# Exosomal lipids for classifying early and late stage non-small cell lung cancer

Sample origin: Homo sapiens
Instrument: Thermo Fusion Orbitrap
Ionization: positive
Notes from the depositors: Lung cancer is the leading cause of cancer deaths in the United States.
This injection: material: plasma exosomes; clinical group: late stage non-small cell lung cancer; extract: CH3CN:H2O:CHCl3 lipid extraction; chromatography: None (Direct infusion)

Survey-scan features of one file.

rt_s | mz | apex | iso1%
500 | 540.889 | 5.3e4 | -
505 | 605.585 | 3.3e4 | -
511 | 664.603 | 5.5e4 | -
511 | 906.760 | 5.4e4 | -
511 | 269.138 | 4.5e4 | -
511 | 1009.912 | 3.7e4 | -
516 | 850.786 | 2.1e5 | -
516 | 640.833 | 4.0e4 | -
516 | 267.159 | 4.0e4 | -
516 | 284.295 | 3.8e4 | -
516 | 854.729 | 3.2e4 | -
527 | 498.901 | 2.7e5 | -
527 | 437.186 | 4.5e4 | -
532 | 430.914 | 3.5e5 | -
532 | 566.889 | 3.4e5 | -
532 | 362.926 | 2.2e5 | -
532 | 634.876 | 2.1e5 | -
532 | 702.864 | 1.5e5 | -
532 | 624.847 | 1.4e5 | -
532 | 692.835 | 1.0e5 | -
532 | 673.581 | 9.0e4 | -
532 | 770.851 | 7.4e4 | -
532 | 504.858 | 7.1e4 | -
532 | 572.845 | 7.1e4 | -
532 | 760.822 | 5.1e4 | -
543 | 687.548 | 5.8e5 | 55
543 | 711.548 | 2.4e5 | 48
543 | 696.607 | 1.9e5 | 47
543 | 689.563 | 1.2e5 | -
543 | 686.418 | 8.9e4 | -
543 | 823.485 | 5.6e4 | -
543 | 217.107 | 4.7e4 | -
543 | 521.424 | 4.5e4 | -
548 | 195.123 | 7.0e5 | -
548 | 701.410 | 5.9e5 | 47
548 | 599.444 | 5.7e5 | 35
548 | 368.425 | 4.8e5 | -
548 | 548.504 | 4.6e5 | 39
548 | 376.298 | 4.2e5 | -
548 | 585.428 | 2.6e5 | 32
548 | 897.730 | 2.6e5 | 68
548 | 895.715 | 2.5e5 | 61
548 | 424.282 | 2.4e5 | -
548 | 428.249 | 1.9e5 | -
548 | 923.746 | 1.8e5 | 70
548 | 353.209 | 1.7e5 | -
548 | 343.295 | 1.5e5 | -
548 | 398.374 | 1.4e5 | -
548 | 696.526 | 1.3e5 | -
548 | 627.475 | 1.3e5 | -
548 | 921.731 | 1.2e5 | 78
548 | 643.502 | 1.1e5 | -
548 | 723.486 | 1.1e5 | -
548 | 893.700 | 9.4e4 | 67
548 | 869.700 | 8.7e4 | -
548 | 740.552 | 8.3e4 | -
548 | 1214.151 | 7.6e4 | -
548 | 561.331 | 7.3e4 | -
548 | 609.477 | 7.1e4 | -
548 | 240.232 | 6.7e4 | -
548 | 850.728 | 6.5e4 | -
548 | 268.191 | 6.3e4 | -
548 | 606.370 | 6.2e4 | -
548 | 670.510 | 5.8e4 | -
548 | 309.279 | 5.6e4 | -
548 | 607.549 | 5.5e4 | -
548 | 605.357 | 5.4e4 | -
548 | 610.489 | 5.0e4 | -
554 | 1214.276 | 7.0e4 | -
554 | 489.394 | 6.4e4 | -
554 | 580.494 | 6.3e4 | -
554 | 566.463 | 5.7e4 | -
554 | 794.723 | 4.9e4 | -
554 | 393.298 | 4.4e4 | -
559 | 1214.231 | 6.9e4 | -
559 | 746.472 | 6.3e4 | -
564 | 1214.259 | 6.8e4 | -
564 | 496.304 | 4.1e4 | -
570 | 301.329 | 3.9e4 | -
575 | 315.004 | 8.6e4 | -
575 | 518.966 | 7.2e4 | -
575 | 740.666 | 6.7e4 | -
581 | 810.601 | 7.0e5 | -
581 | 761.588 | 4.9e5 | -
581 | 1215.747 | 5.7e4 | -
581 | 468.441 | 5.2e4 | -
581 | 801.684 | 3.7e4 | -
618 | 810.601 | 6.2e5 | -
